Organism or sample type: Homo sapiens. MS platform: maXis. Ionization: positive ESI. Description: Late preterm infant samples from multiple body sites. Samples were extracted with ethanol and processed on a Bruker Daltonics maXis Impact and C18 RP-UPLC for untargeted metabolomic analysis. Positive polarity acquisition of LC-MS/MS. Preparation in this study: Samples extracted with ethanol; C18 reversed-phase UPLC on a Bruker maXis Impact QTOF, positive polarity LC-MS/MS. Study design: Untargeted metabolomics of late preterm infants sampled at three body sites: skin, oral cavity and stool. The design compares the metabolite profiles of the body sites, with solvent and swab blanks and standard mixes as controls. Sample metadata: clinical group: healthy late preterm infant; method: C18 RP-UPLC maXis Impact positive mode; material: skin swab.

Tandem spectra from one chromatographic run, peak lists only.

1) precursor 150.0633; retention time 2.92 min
ms2 = [(106.0353, 5), (105.0352, 100), (105.0131, 7), (95.0494, 17), (77.0384, 20)]

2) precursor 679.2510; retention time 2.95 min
ms2 = [(366.1381, 20), (365.1365, 100), (365.0824, 4), (338.1057, 11), (337.1062, 50)]

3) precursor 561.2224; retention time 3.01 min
ms2 = [(527.1596, 7), (389.1433, 8), (388.1338, 16), (387.1323, 100), (338.1078, 7), (337.1046, 49), (250.0677, 6), (249.0657, 91), (231.0538, 38), (213.0444, 8)]

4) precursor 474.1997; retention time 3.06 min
ms2 = [(438.1756, 10), (267.1593, 26), (261.1108, 7), (257.1328, 7), (240.1222, 12), (194.1186, 17), (182.0540, 8), (181.0495, 100), (125.0461, 16), (120.0439, 6)]

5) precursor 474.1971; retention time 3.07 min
ms2 = [(410.1813, 9), (267.1570, 24), (240.1211, 15), (233.0808, 8), (222.1119, 10), (212.1344, 6), (194.1178, 22), (182.0547, 13), (181.0500, 100), (125.0461, 21)]

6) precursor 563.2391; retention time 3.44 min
ms2 = [(337.1055, 8), (321.1278, 6), (320.1117, 13), (319.1082, 100), (302.1025, 5), (301.0965, 29), (267.1579, 12), (263.0812, 26), (247.0951, 13), (245.0721, 12)]

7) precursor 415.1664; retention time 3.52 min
ms2 = [(415.1652, 9), (281.0927, 6), (264.0855, 12), (263.0810, 100), (246.0750, 8), (245.0703, 85), (227.0599, 27), (217.0869, 6), (205.0883, 6), (173.0600, 8)]

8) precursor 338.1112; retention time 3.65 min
ms2 = [(338.1111, 100), (336.2145, 21), (336.1830, 28), (322.2184, 27), (321.2150, 36), (318.2080, 30), (290.2196, 20), (221.1678, 25), (181.0499, 42), (167.0706, 29)]

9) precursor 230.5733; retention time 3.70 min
ms2 = [(216.0278, 9), (215.0240, 99), (197.0133, 59), (179.0028, 35), (160.9917, 16), (150.0640, 9), (149.0601, 49), (106.0378, 10), (105.0342, 100), (95.0486, 10)]

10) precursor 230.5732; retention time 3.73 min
ms2 = [(216.0292, 9), (215.0245, 91), (197.0136, 63), (179.0034, 31), (160.9916, 13), (150.0638, 10), (149.0603, 54), (106.0370, 10), (105.0344, 100), (95.0489, 14)]

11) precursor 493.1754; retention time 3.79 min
ms2 = [(319.1090, 27), (303.0327, 17), (302.1024, 12), (301.0978, 100), (285.0677, 33), (283.0891, 18), (281.1729, 6), (267.0571, 19), (215.0244, 17), (197.0108, 7)]

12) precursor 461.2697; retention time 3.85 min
ms2 = [(459.2516, 8), (279.0942, 6), (250.1509, 7), (249.1495, 22), (234.0874, 13), (233.0801, 100), (177.1106, 6), (133.0843, 11), (89.0589, 6), (80.0535, 6)]

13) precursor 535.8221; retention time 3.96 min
ms2 = [(534.2930, 35), (533.2880, 29), (337.1098, 66), (323.1525, 25), (188.1030, 25), (177.1156, 46), (166.0924, 42), (144.0755, 44), (133.0887, 100), (89.0583, 54)]

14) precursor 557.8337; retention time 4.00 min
ms2 = [(555.2009, 33), (337.1095, 28), (277.1003, 57), (259.0857, 38), (177.1132, 36), (166.0932, 23), (149.0610, 29), (144.0791, 52), (133.0853, 100), (89.0598, 38)]

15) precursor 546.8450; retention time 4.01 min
ms2 = [(338.1108, 16), (337.1075, 100), (233.0797, 17), (133.0860, 5)]

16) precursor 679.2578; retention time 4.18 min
ms2 = [(366.1388, 21), (365.1942, 5), (365.1389, 100), (338.1121, 13), (337.1083, 55)]

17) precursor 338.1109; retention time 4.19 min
ms2 = [(338.1122, 100), (336.2247, 38), (336.1845, 26), (215.0231, 30), (192.0973, 22), (149.0598, 39), (130.0641, 50), (107.0501, 30)]

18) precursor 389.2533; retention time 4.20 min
ms2 = [(389.2541, 100), (387.2292, 6), (387.1969, 10), (285.0618, 3), (247.0852, 3), (217.0849, 7), (215.0165, 3), (178.0872, 3), (125.0953, 4), (123.0811, 3)]

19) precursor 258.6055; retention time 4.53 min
ms2 = [(215.0242, 43), (197.0141, 28), (179.0036, 13), (164.0813, 5), (163.0768, 35), (160.9926, 9), (106.0374, 9), (105.0340, 100), (95.0505, 4)]

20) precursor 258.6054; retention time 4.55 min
ms2 = [(215.0248, 39), (197.0150, 22), (179.0035, 12), (163.0765, 42), (160.9923, 7), (106.0385, 8), (105.0338, 100), (95.0487, 5)]

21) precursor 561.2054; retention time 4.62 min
ms2 = [(342.0990, 12), (341.0925, 85), (324.0858, 15), (323.0830, 100), (313.0981, 55), (296.0936, 10), (295.0874, 48), (261.1103, 16), (215.0254, 32), (197.0144, 24)]

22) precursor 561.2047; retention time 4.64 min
ms2 = [(341.0913, 59), (323.1846, 12), (323.0822, 100), (321.1689, 14), (314.1061, 13), (313.0987, 50), (295.0873, 33), (261.1115, 31), (215.0239, 38), (197.0144, 22)]

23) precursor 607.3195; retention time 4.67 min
ms2 = [(607.3178, 10), (388.2117, 18), (387.2086, 100), (370.2024, 10), (369.1981, 49), (367.1442, 7), (366.1425, 26), (365.1381, 16), (351.1833, 9), (261.1120, 12)]

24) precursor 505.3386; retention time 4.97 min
ms2 = [(505.3346, 100), (503.3011, 14), (471.2563, 7), (301.1704, 5), (261.1169, 4), (245.1438, 5), (233.0786, 9), (227.1297, 9), (163.1122, 4), (125.0968, 5)]

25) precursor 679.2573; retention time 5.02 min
ms2 = [(677.4094, 4), (387.2115, 5), (367.1152, 4), (366.1443, 24), (365.1386, 100), (353.2242, 5), (351.2177, 5), (338.1120, 13), (337.1058, 63)]

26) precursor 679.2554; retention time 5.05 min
ms2 = [(366.1438, 13), (365.1374, 100), (338.1121, 9), (337.1075, 50)]

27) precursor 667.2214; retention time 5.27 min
ms2 = [(610.2538, 20), (609.2518, 55), (549.2348, 30), (489.2142, 19), (354.1075, 16), (353.1032, 85), (338.1116, 31), (337.1082, 100), (227.1453, 23), (169.1020, 15)]

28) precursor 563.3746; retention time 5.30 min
ms2 = [(563.3781, 100), (561.3458, 25), (447.2793, 5), (353.0993, 5), (351.1884, 3), (337.1100, 4), (323.1870, 4), (227.1284, 5), (189.1176, 3), (105.0689, 3)]

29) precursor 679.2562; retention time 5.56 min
ms2 = [(385.1835, 6), (366.1415, 20), (365.1383, 100), (338.1110, 11), (337.1071, 45)]

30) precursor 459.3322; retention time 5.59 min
ms2 = [(459.3324, 100), (457.3123, 7), (457.2540, 5), (353.2033, 5)]

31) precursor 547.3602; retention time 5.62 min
ms2 = [(545.3455, 37), (545.2652, 8), (387.2393, 12), (338.1109, 22), (337.1076, 100), (245.1406, 9), (233.0790, 23), (217.1430, 7), (189.1152, 7), (125.0954, 10)]

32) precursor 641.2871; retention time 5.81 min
ms2 = [(641.2858, 100), (472.1922, 10), (471.1913, 31), (454.1859, 18), (453.1814, 66), (415.1682, 12), (301.1012, 10), (263.0814, 20), (245.0715, 13), (227.1285, 46)]

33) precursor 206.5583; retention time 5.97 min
ms2 = [(202.0142, 7), (198.0226, 8), (197.0132, 94), (179.0036, 41), (160.9895, 19), (150.9830, 19), (106.0359, 14), (105.0337, 100), (95.0468, 9), (77.0391, 15)]

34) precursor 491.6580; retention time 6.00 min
ms2 = [(476.1119, 8), (475.1089, 28), (389.0932, 9), (371.0822, 12), (335.1006, 12), (334.0981, 100), (285.0663, 8), (215.0240, 10), (149.0602, 51), (105.0334, 29)]

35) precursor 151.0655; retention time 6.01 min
ms2 = [(149.0601, 17), (106.0381, 16), (105.0350, 100), (95.0489, 29), (77.0381, 18)]

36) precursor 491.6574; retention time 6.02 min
ms2 = [(476.1119, 8), (475.1087, 28), (389.0930, 8), (371.0826, 12), (335.1017, 13), (334.0979, 100), (285.0661, 9), (215.0237, 10), (149.0602, 54), (105.0334, 29)]

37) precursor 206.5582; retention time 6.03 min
ms2 = [(197.0128, 80), (179.0031, 62), (168.9941, 10), (160.9902, 17), (150.9827, 21), (117.0043, 8), (106.0369, 17), (105.0341, 100), (95.0491, 23), (77.0409, 9)]

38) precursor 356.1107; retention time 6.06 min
ms2 = [(311.0823, 9), (285.0686, 6), (215.0256, 14), (209.1540, 5), (197.0128, 9), (179.0049, 9), (150.0656, 5), (149.0606, 100), (119.0482, 18), (105.0334, 45)]

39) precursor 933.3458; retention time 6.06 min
ms2 = [(671.4810, 5), (669.3342, 12), (637.2375, 10), (621.2290, 11), (620.2311, 34), (619.2276, 100), (469.0507, 9), (373.2292, 8)]

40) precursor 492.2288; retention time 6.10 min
ms2 = [(476.1124, 7), (475.1092, 30), (389.0920, 9), (371.0827, 13), (335.1011, 10), (334.0979, 100), (285.0661, 9), (215.0241, 11), (149.0604, 61), (105.0334, 33)]

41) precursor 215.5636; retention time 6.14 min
ms2 = [(197.0128, 100), (179.0030, 55), (160.9911, 23), (106.0405, 9), (105.0336, 61), (95.0492, 17), (56.9653, 5)]

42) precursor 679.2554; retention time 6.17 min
ms2 = [(677.4465, 4), (387.0790, 4), (366.1414, 22), (365.1382, 100), (338.1086, 12), (337.1063, 61)]

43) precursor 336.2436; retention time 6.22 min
ms2 = [(247.0866, 50), (243.0937, 22), (229.0747, 18), (215.0238, 100), (197.0140, 52), (179.0035, 29), (160.9934, 21), (150.0605, 52), (149.0603, 91), (105.0345, 98)]

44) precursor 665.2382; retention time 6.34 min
ms2 = [(352.1255, 20), (351.1220, 100), (338.1086, 13), (337.1066, 77)]

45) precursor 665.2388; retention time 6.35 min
ms2 = [(371.2121, 4), (352.1255, 25), (351.1220, 100), (338.1099, 15), (337.1066, 77)]

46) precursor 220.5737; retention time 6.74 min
ms2 = [(216.0264, 6), (215.0239, 93), (212.9854, 8), (197.0145, 58), (179.0031, 42), (168.9917, 10), (160.9902, 14), (150.9837, 17), (105.0338, 100), (95.0460, 13)]

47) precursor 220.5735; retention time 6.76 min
ms2 = [(216.0272, 6), (215.0246, 100), (198.0155, 6), (197.0121, 69), (179.0014, 34), (160.9904, 15), (150.9852, 20), (105.0339, 83), (95.0484, 16), (77.0360, 7)]

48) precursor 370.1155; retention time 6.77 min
ms2 = [(253.0145, 5), (164.0791, 5), (163.0756, 54), (106.0368, 11), (105.0329, 100), (95.0476, 5)]

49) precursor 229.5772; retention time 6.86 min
ms2 = [(215.0229, 100), (197.0130, 49), (179.0017, 30), (160.9916, 15), (106.0360, 5), (105.0349, 55), (95.0489, 11), (77.0388, 5)]

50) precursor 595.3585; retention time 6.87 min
ms2 = [(595.3542, 100), (593.6808, 37), (593.3484, 45), (451.2337, 11), (407.2084, 13), (247.2088, 13), (177.1133, 11), (144.0789, 10), (133.0869, 22), (89.0602, 12)]

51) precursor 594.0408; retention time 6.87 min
ms2 = [(495.2613, 43), (451.2326, 59), (407.2071, 50), (291.2340, 41), (247.2071, 79), (177.1139, 76), (166.0927, 37), (133.0866, 100), (121.0652, 46), (89.0598, 49)]

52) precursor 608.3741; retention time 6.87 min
ms2 = [(606.4332, 36), (605.4291, 100), (451.2329, 26), (407.2095, 27), (247.2081, 30), (177.1140, 24), (166.0919, 22), (133.0864, 47), (121.0652, 20), (89.0604, 26)]

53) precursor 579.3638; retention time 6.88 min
ms2 = [(495.2631, 33), (451.2350, 51), (407.2088, 46), (291.2354, 27), (247.2069, 65), (177.1149, 54), (144.0782, 54), (133.0869, 100), (121.0658, 45), (89.0587, 57)]

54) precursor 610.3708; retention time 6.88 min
ms2 = [(610.3632, 100), (608.6915, 18), (608.3574, 36), (608.0229, 31), (451.2355, 8), (407.2087, 7), (247.2090, 7), (177.1148, 8), (133.0860, 14), (121.0647, 8)]

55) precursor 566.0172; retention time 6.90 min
ms2 = [(566.0126, 100), (564.3425, 51), (564.0079, 63), (451.2392, 11), (407.2139, 10), (247.2132, 9), (144.0810, 8), (133.0897, 23), (121.0682, 10), (89.0616, 11)]

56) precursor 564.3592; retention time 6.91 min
ms2 = [(562.5066, 34), (562.4150, 38), (561.5027, 77), (561.4140, 100), (451.2442, 15), (247.2126, 18), (177.1192, 14), (133.0890, 26), (121.0670, 12), (89.0613, 18)]

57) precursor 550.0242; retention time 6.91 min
ms2 = [(495.2722, 35), (451.2442, 46), (407.2155, 51), (291.2385, 39), (247.2139, 64), (177.1175, 51), (144.0818, 34), (133.0893, 100), (121.0685, 48), (89.0609, 63)]

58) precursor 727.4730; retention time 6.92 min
ms2 = [(727.4669, 100), (725.4677, 3), (724.9614, 6), (724.4590, 7), (291.2450, 5), (247.2164, 6), (177.1199, 5), (144.0830, 3), (133.0914, 9), (89.0626, 3)]

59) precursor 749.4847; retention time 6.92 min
ms2 = [(749.4808, 100), (747.4860, 3), (746.9810, 5), (746.4731, 6), (291.2453, 5), (247.2162, 6), (177.1206, 4), (144.0831, 4), (133.0913, 8), (89.0628, 4)]

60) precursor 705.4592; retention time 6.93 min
ms2 = [(705.4525, 91), (702.9463, 4), (702.4417, 6), (366.1557, 20), (365.1522, 100), (247.2167, 5), (133.0914, 8)]

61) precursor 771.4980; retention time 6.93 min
ms2 = [(771.4950, 100), (769.5020, 4), (768.9980, 5), (768.4839, 6), (291.2449, 5), (247.2167, 4), (177.1207, 5), (166.0974, 3), (133.0915, 10), (89.0625, 3)]

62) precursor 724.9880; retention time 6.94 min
ms2 = [(451.2483, 20), (407.2218, 21), (291.2443, 44), (247.2165, 55), (177.1203, 52), (166.0973, 23), (144.0837, 24), (133.0911, 100), (121.0693, 21), (89.0627, 25)]

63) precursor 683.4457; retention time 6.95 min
ms2 = [(683.4403, 100), (681.4376, 3), (680.9335, 5), (680.4301, 7), (366.1572, 3), (291.2453, 3), (247.2176, 5), (177.1209, 3), (133.0919, 7), (89.0632, 4)]

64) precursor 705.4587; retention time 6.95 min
ms2 = [(705.4546, 100), (702.9500, 5), (702.4438, 6), (366.1568, 3), (365.1537, 13), (291.2448, 3), (247.2178, 5), (177.1207, 3), (133.0913, 8), (89.0631, 3)]

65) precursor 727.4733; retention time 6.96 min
ms2 = [(727.4689, 100), (725.4665, 3), (724.9675, 5), (724.4578, 5), (291.2470, 4), (247.2173, 5), (177.1214, 3), (144.0834, 3), (133.0914, 7), (89.0634, 3)]

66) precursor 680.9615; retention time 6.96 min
ms2 = [(366.1590, 20), (365.1529, 100), (337.1211, 42), (291.2454, 27), (247.2178, 36), (177.1208, 27), (144.0838, 23), (133.0919, 46), (121.0697, 17), (89.0633, 22)]

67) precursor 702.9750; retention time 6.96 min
ms2 = [(451.2534, 24), (365.1542, 43), (291.2462, 55), (247.2176, 68), (177.1212, 42), (166.0978, 25), (144.0834, 18), (133.0919, 100), (121.0699, 24), (89.0635, 33)]

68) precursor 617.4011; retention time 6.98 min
ms2 = [(617.3975, 100), (615.3917, 2), (614.8893, 6), (614.3873, 7), (540.0301, 3), (247.2180, 4), (177.1205, 3), (133.0915, 5), (121.0699, 3), (89.0631, 2)]

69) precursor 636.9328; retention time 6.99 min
ms2 = [(338.1252, 31), (337.1205, 68), (291.2448, 51), (247.2176, 83), (177.1209, 50), (166.0980, 31), (144.0835, 39), (133.0918, 100), (121.0703, 46), (89.0633, 54)]

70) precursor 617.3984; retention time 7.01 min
ms2 = [(617.3959, 100), (615.3892, 4), (614.8857, 5), (614.3865, 9), (540.0281, 5), (320.2415, 4), (319.2386, 19), (247.2171, 4), (133.0910, 6), (89.0628, 3)]

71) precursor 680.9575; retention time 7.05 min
ms2 = [(677.4728, 11), (366.1539, 20), (365.1510, 100), (337.1174, 45), (291.2444, 12), (247.2146, 18), (177.1187, 14), (144.0827, 10), (133.0905, 28), (89.0617, 9)]

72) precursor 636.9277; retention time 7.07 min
ms2 = [(634.4447, 12), (633.4393, 17), (341.2198, 9), (338.1215, 47), (337.1181, 100), (291.2434, 9), (247.2167, 14), (184.0802, 13), (133.0907, 20), (121.0681, 10)]

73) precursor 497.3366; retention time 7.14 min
ms2 = [(497.3369, 100), (495.3310, 7), (494.8321, 9), (494.3274, 13), (348.1227, 2), (289.1660, 2), (177.1172, 2), (133.0897, 5), (121.0699, 2), (89.0610, 3)]

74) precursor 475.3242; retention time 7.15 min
ms2 = [(475.3224, 54), (473.3609, 100), (472.8170, 7), (472.3148, 11)]

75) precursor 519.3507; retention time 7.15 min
ms2 = [(519.3512, 100), (517.3880, 81), (516.8412, 7), (516.3403, 7), (133.0900, 7)]

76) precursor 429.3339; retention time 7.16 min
ms2 = [(429.3340, 100), (427.2803, 2), (406.2719, 2), (371.1813, 2), (369.1854, 4), (353.2186, 1), (324.3395, 11), (251.0888, 2), (133.0894, 2), (89.0614, 2)]

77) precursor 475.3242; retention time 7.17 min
ms2 = [(475.3250, 100), (473.3623, 96), (472.8168, 12), (472.3150, 20), (89.0619, 4)]

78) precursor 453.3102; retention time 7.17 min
ms2 = [(453.3096, 100), (451.3001, 9), (450.8003, 26), (450.3021, 40), (428.2827, 4), (371.2225, 3), (177.1146, 4), (144.0816, 3), (133.0903, 10), (89.0623, 4)]

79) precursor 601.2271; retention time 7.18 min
ms2 = [(601.2266, 100), (599.3759, 2), (480.1905, 3), (479.1857, 7), (382.1137, 5), (381.1101, 21), (234.0900, 2), (233.0863, 17), (177.1198, 2), (133.0898, 3)]

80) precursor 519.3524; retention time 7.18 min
ms2 = [(519.3508, 100), (517.3901, 55), (516.8452, 6), (516.3409, 8), (133.0900, 4)]

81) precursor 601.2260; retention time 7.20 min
ms2 = [(601.2265, 100), (599.3746, 1), (480.1875, 4), (479.1839, 13), (382.1100, 3), (381.1078, 17), (234.0914, 1), (233.0869, 14), (133.0918, 2), (89.0629, 1)]

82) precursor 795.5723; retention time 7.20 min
ms2 = [(795.5732, 100), (793.5564, 2), (133.0900, 1)]

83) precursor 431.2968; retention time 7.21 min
ms2 = [(431.2941, 36), (429.3340, 100), (428.7888, 29), (428.2862, 25), (133.0898, 6)]

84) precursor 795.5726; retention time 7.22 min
ms2 = [(795.5719, 100), (793.5553, 1), (133.0903, 1)]

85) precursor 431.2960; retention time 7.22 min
ms2 = [(431.2950, 53), (429.3350, 100), (428.7869, 40), (428.2844, 31)]

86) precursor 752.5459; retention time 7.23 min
ms2 = [(752.5477, 100), (749.5264, 3), (749.4771, 2)]

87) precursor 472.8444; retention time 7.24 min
ms2 = [(471.3395, 31), (251.0848, 31), (233.0790, 25), (207.0603, 26), (166.0964, 30), (154.0922, 39), (144.0815, 32), (133.0897, 100), (102.0695, 28), (89.0611, 68)]

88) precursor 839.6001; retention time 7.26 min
ms2 = [(839.5993, 100), (837.5813, 2)]

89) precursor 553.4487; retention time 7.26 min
ms2 = [(551.3728, 100), (519.3427, 4), (384.2544, 5), (371.2390, 5), (340.2322, 4), (333.2001, 7), (221.1465, 4), (177.1196, 24), (133.0901, 66), (89.0616, 34)]

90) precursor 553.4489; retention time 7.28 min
ms2 = [(551.3727, 92), (527.8327, 7), (377.2274, 7), (333.1974, 8), (183.2164, 9), (177.1182, 39), (144.0795, 13), (133.0902, 100), (89.0619, 44), (85.1036, 12)]

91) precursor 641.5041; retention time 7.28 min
ms2 = [(639.4307, 32), (638.4321, 7), (575.4328, 7), (183.2168, 8), (177.1183, 48), (134.0951, 6), (133.0904, 100), (117.0947, 9), (113.1375, 7), (89.0623, 51)]

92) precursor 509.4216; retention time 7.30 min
ms2 = [(507.3435, 72), (419.2383, 10), (333.2040, 16), (283.1846, 15), (177.1173, 23), (133.0898, 100), (127.1511, 9), (89.0624, 67), (86.1078, 8), (85.1043, 15)]

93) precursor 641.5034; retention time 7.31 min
ms2 = [(639.4269, 21), (638.4169, 7), (315.2961, 7), (221.1431, 8), (177.1178, 47), (134.0928, 10), (133.0903, 100), (117.0946, 9), (89.0624, 54), (85.1031, 13)]

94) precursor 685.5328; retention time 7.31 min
ms2 = [(683.4547, 21), (682.4156, 12), (619.4606, 9), (355.2928, 10), (315.3005, 9), (183.2155, 11), (177.1186, 53), (133.0896, 100), (89.0621, 40), (85.1042, 9)]

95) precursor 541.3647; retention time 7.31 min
ms2 = [(541.3632, 100), (539.3601, 4), (538.8536, 6), (538.3546, 8), (503.3410, 2), (177.1168, 1), (144.0821, 1), (133.0888, 4), (103.0421, 1), (89.0620, 5)]

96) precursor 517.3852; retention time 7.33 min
ms2 = [(517.3892, 100), (515.3672, 1), (515.3201, 1), (514.3314, 1), (289.1675, 1), (177.1194, 2), (144.0811, 1), (133.0906, 3), (89.0620, 2), (85.1044, 1)]

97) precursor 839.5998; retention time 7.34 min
ms2 = [(839.5997, 100), (837.5852, 1), (836.6506, 1), (133.0897, 1)]

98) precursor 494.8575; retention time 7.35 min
ms2 = [(493.3312, 33), (493.2397, 17), (472.3091, 25), (459.3160, 23), (345.2441, 18), (333.2031, 26), (177.1201, 47), (144.0842, 23), (133.0893, 100), (89.0622, 59)]

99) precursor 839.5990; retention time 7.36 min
ms2 = [(839.6000, 100), (133.0904, 1)]

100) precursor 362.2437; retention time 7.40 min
ms2 = [(362.2446, 100), (340.7328, 9), (340.2298, 22), (321.1328, 7), (277.1051, 14), (251.0884, 21), (233.0779, 9), (207.0632, 8), (183.0817, 7), (161.0709, 7)]

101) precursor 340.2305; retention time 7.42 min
ms2 = [(340.2300, 100), (318.2137, 15), (277.1040, 17), (251.0892, 30), (233.0788, 14), (227.1118, 9), (207.0606, 19), (163.0777, 16), (163.0325, 9), (105.0368, 14)]

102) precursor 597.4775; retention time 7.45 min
ms2 = [(384.7556, 9), (384.2576, 20), (221.1459, 10), (183.2177, 17), (177.1179, 35), (133.0900, 100), (117.0953, 9), (113.1366, 9), (89.0621, 56), (85.1039, 8)]

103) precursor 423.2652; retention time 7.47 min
ms2 = [(237.0600, 4), (199.0069, 16), (181.9994, 4), (180.9957, 100), (162.9847, 35), (152.9998, 52), (134.9885, 12)]

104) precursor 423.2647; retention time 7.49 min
ms2 = [(199.0065, 15), (181.9994, 5), (180.9954, 100), (162.9841, 35), (152.9994, 51), (134.9880, 11)]

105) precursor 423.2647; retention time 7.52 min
ms2 = [(237.0600, 5), (199.0067, 17), (181.9986, 5), (180.9955, 100), (162.9839, 35), (152.9992, 54), (134.9880, 10), (89.0628, 4)]

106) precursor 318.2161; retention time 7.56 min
ms2 = [(318.2150, 100), (277.1049, 22), (251.0881, 44), (233.0767, 25), (207.0598, 40), (205.0957, 15), (161.0696, 14), (150.0667, 19), (149.0641, 24), (105.0360, 15)]

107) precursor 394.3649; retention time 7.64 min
ms2 = [(391.7647, 16), (195.1284, 100), (177.1196, 22), (151.1008, 24), (133.0884, 57), (113.1359, 16), (89.0619, 73), (85.1016, 19)]

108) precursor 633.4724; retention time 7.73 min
ms2 = [(633.4730, 100), (631.4514, 4), (631.2603, 4), (630.2558, 10), (508.2090, 1), (410.1424, 2), (409.1314, 1), (337.1149, 1), (262.1201, 1), (261.1169, 2)]

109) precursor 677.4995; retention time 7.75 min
ms2 = [(677.4999, 100), (366.1476, 6), (365.1463, 36), (338.1155, 4), (337.1128, 19)]

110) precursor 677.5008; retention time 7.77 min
ms2 = [(677.5009, 100), (366.1500, 8), (365.1477, 33), (338.1206, 4), (337.1148, 19)]

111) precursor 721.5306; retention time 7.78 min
ms2 = [(721.5287, 100), (719.4990, 2), (719.4598, 2), (718.4850, 1), (337.1092, 1), (144.0703, 1)]

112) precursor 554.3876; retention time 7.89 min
ms2 = [(554.3865, 100), (552.3868, 4), (551.6475, 3), (551.3760, 5), (133.0925, 3)]

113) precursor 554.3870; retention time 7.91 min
ms2 = [(554.3862, 100), (551.8899, 4), (551.6675, 3), (551.3783, 10)]

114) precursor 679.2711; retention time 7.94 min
ms2 = [(677.4956, 50), (366.1504, 23), (365.1459, 100), (338.1149, 11), (337.1152, 60)]

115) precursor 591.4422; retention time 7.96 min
ms2 = [(589.4445, 37), (429.3823, 4), (413.3798, 6), (412.3770, 35), (411.3736, 100)]

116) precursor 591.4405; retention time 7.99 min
ms2 = [(589.4449, 45), (413.3793, 7), (412.3780, 31), (411.3733, 100)]

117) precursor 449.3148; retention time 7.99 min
ms2 = [(449.3143, 100), (447.3151, 9), (105.0345, 5)]

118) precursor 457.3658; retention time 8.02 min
ms2 = [(457.3630, 100), (455.3646, 67), (440.3701, 6), (439.3685, 11), (438.3559, 3), (437.3519, 12), (422.3626, 12), (421.3576, 28), (215.1496, 4), (175.1492, 3)]
